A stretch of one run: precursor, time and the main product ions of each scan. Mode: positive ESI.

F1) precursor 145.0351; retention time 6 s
1. [122.019,100]
2. [84.960,62]
3. [121.966,37]
4. [102.971,7]
5. [97.008,4]
6. [62.930,4]
7. [126.956,3]
8. [103.956,2]
9. [120.982,2]

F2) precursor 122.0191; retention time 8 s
1. [122.019,100]
2. [84.960,44]
3. [97.008,22]
4. [102.971,12]
5. [62.930,12]
6. [78.997,3]
7. [56.965,3]
8. [79.018,3]
9. [99.003,2]
10. [120.024,2]
11. [97.879,2]
12. [80.945,2]

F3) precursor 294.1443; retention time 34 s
1. [120.081,100]
2. [294.143,89]
3. [84.081,73]
4. [123.079,36]
5. [86.097,26]
6. [72.081,23]
7. [191.082,14]
8. [129.102,14]
9. [148.087,13]
10. [234.124,13]
11. [70.065,12]
12. [202.098,12]
13. [176.118,9]
14. [148.061,9]

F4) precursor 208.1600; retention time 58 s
1. [149.107,100]
2. [208.157,36]
3. [84.960,20]
4. [149.061,10]
5. [191.130,7]
6. [143.997,4]
7. [125.987,4]
8. [150.111,3]
9. [192.103,3]

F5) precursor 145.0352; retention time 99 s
1. [122.019,100]
2. [84.960,61]
3. [121.966,21]
4. [102.970,9]
5. [97.008,7]
6. [72.081,6]
7. [104.009,2]

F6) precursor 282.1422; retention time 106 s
1. [282.142,100]
2. [89.060,26]
3. [264.017,24]
4. [133.086,13]
5. [258.716,3]

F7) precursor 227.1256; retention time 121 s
1. [227.126,100]
2. [86.097,29]
3. [90.977,21]
4. [55.083,6]

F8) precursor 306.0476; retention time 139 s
1. [306.047,100]
2. [86.097,15]
3. [291.025,14]
4. [258.045,13]
5. [70.066,10]
6. [72.081,10]
7. [248.057,8]
8. [129.102,8]
9. [87.093,7]
10. [296.355,6]
11. [101.929,6]
12. [58.999,5]

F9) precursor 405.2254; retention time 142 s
1. [405.226,100]
2. [86.097,11]
3. [307.824,6]
4. [280.243,6]
5. [72.081,6]
6. [71.069,5]
7. [199.808,5]
8. [287.874,5]
9. [152.128,5]

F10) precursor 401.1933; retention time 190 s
1. [401.193,100]
2. [72.081,2]
3. [86.096,2]
4. [207.113,2]
5. [138.833,2]
6. [120.081,2]
7. [70.065,1]
8. [97.022,1]

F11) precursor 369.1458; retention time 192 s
1. [369.145,100]
2. [239.083,11]
3. [351.136,3]
4. [295.072,2]
5. [77.887,2]

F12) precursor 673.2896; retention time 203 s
1. [344.173,100]
2. [343.165,38]
3. [345.177,11]
4. [285.160,8]
5. [673.288,6]
6. [548.207,4]
7. [180.102,4]
8. [271.144,4]

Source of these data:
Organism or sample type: Rattus norvegicus
MS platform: Q Exactive
Preparation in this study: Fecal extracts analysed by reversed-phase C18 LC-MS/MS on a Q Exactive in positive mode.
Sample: treatment: control diet; material: feces; setting: normal light-dark cycle
Study: ONR Primary - Rat - fecal
